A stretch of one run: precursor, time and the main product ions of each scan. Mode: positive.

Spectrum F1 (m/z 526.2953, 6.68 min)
98.980:46 124.994:55 155.004:166 173.014:106 184.066:284 267.256:65 341.292:999 342.296:164 354.288:116

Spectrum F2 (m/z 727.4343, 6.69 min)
184.062:16 291.215:15 337.266:26 339.278:16 341.289:14 392.277:13 419.166:12 435.189:13 505.379:14 727.435:999

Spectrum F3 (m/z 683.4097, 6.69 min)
112.048:14 147.076:16 184.065:30 341.289:14 419.182:22 481.833:14 597.302:19 622.000:16 680.467:14 683.409:999

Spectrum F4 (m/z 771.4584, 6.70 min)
184.065:387 267.260:33 271.972:41 307.012:32 341.290:73 436.197:34 461.247:38 629.528:46 630.532:51 771.459:999

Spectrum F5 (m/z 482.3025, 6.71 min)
310.293:191 341.288:999 342.290:209

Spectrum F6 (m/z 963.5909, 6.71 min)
216.051:45 310.293:47 341.287:691 342.290:140 421.247:70 464.289:227 465.292:68 482.300:999 483.302:218

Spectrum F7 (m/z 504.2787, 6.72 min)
120.958:124 194.992:139 290.914:78 341.286:441 342.289:101 443.229:115 461.239:999 462.243:247 477.204:85 504.278:83

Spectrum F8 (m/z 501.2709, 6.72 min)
194.993:147 290.919:251 308.929:261 341.286:444 364.949:172 443.227:229 459.193:150 461.239:999 462.243:148 477.203:273

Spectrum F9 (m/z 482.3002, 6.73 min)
155.000:69 310.291:245 311.293:52 341.286:999 342.287:320 343.290:41

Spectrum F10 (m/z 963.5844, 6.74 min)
216.049:54 310.290:54 341.285:999 342.287:220 421.245:95 464.285:274 465.288:66 482.296:886 483.298:253 484.300:44

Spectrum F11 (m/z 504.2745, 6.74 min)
120.957:73 194.990:158 290.915:60 341.283:400 342.287:78 443.223:128 461.235:999 462.237:241 477.200:99 504.272:100

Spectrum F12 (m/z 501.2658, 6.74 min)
136.922:125 192.944:120 194.989:169 290.916:157 308.927:146 341.283:486 443.225:122 459.188:124 461.234:999 477.198:340

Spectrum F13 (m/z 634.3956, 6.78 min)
133.072:583 165.076:319 177.096:351 184.055:965 247.182:999 248.186:265 291.206:845 292.207:220 335.226:179 617.368:272

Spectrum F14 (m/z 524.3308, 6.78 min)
104.098:371 124.989:128 184.059:999 185.060:99 258.088:42 341.275:69 506.317:53 524.328:184

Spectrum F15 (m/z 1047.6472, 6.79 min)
104.097:100 184.057:192 524.328:999 525.331:224 526.333:47 1047.647:112

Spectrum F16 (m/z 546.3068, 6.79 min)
104.097:330 146.968:262 341.275:205 487.238:999 488.241:257 489.244:41 546.308:175

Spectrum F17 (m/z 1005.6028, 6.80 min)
104.097:104 184.057:222 506.318:52 524.327:999 525.329:330 526.332:67

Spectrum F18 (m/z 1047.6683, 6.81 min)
104.100:139 184.061:222 506.327:53 524.338:999 525.340:235 526.342:43 1047.667:71

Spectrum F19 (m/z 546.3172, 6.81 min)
104.099:336 146.971:193 247.188:60 291.211:61 341.282:217 342.283:42 487.248:999 488.249:244 489.253:60 546.316:143

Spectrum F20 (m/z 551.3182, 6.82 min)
104.099:36 155.000:33 184.061:87 287.125:20 367.295:117 368.297:32 465.215:26 506.326:37 524.336:28 551.319:999

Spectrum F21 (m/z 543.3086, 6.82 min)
104.099:339 146.971:192 162.934:49 184.060:77 247.188:69 291.211:71 341.282:208 487.247:999 488.249:120 506.327:95

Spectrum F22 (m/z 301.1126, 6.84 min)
104.093:593 112.978:524 136.919:999 139.015:285 154.925:252 162.932:425 180.938:408 184.055:882 198.952:246 236.961:218

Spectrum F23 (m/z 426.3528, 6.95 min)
121.097:191 133.060:151 144.095:83 184.076:107 187.033:116 323.248:96 343.188:95 352.176:94 367.276:88 426.353:999

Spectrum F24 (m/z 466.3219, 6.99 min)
155.007:91 294.310:999 295.313:217 312.320:245 313.323:59 392.285:65 448.309:58 466.321:92

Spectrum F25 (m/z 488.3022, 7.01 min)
176.988:376 192.957:110 195.001:82 294.309:80 312.321:79 427.246:87 445.260:999 446.262:323 461.227:90 488.304:87

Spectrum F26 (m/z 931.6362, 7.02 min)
155.007:47 294.309:221 295.312:53 312.320:127 448.310:123 466.321:999 467.324:217 468.327:43

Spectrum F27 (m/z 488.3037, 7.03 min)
136.926:109 176.987:534 184.064:75 192.956:85 210.964:77 427.248:80 445.261:999 446.263:266 461.227:116 462.222:73

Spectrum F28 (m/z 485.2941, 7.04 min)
118.917:244 136.927:276 176.987:538 192.953:321 294.310:286 312.319:307 341.299:383 342.302:211 445.260:999 461.223:626

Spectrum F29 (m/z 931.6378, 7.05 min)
155.007:51 294.311:216 295.314:72 312.321:160 313.322:52 392.284:60 448.310:156 466.323:999 467.326:205 468.328:57

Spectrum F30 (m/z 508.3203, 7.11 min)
104.101:581 124.997:329 166.054:267 169.016:279 181.020:419 181.051:216 184.066:778 240.091:250 367.307:999 368.310:301

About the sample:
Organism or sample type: Homo sapiens
Instrument: maXis
Study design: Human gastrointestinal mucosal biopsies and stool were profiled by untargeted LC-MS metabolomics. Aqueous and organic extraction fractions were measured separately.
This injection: method: organic extract, maXis; material: gastrointestinal mucosal biopsy or stool
Title: Human dataset
MassIVE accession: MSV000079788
